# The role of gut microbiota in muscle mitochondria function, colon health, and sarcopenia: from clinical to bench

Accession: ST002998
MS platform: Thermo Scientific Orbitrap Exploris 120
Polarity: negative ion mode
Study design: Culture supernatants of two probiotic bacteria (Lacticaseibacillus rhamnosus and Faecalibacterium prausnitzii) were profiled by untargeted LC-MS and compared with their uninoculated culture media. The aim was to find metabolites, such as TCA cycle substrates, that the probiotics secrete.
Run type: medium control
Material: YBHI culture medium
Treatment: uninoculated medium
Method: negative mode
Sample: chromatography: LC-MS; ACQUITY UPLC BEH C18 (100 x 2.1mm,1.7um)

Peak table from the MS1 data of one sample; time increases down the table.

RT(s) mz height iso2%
41 460.2 2.7e5 -
41 490.2 2.6e5 -
41 452.2 2.3e5 -
41 375.2 2.0e5 -
42 491.1 2.9e6 7
42 341.1 2.5e6 -
42 354.2 2.2e6 13
42 322.1 2.0e6 -
42 431.1 1.8e6 -
42 152.0 1.7e6 -
42 504.2 1.3e6 -
42 181.1 1.2e6 -
42 138.0 1.0e6 -
42 140.0 9.8e5 -
42 159.0 9.4e5 -
42 474.1 8.5e5 -
42 695.2 7.9e5 -
42 494.1 6.7e5 -
42 310.1 3.7e5 -
42 618.2 3.5e5 -
42 361.1 1.8e5 -
42 499.2 7.6e5 -
42 600.2 4.5e5 -
42 385.2 3.7e5 -
42 412.2 3.5e5 -
42 338.1 3.4e5 -
42 442.2 2.4e5 -
42 410.2 2.2e5 -
43 278.1 3.0e6 -
43 343.1 1.3e6 -
43 204.0 5.1e5 -
43 401.2 3.1e5 -
44 122.1 8.6e5 -
44 357.2 8.1e5 -
44 403.2 4.3e5 -
44 108.0 3.0e5 -
44 367.2 1.9e5 -
44 394.2 1.8e5 -
44 345.1 1.7e6 -
44 523.3 2.6e5 -
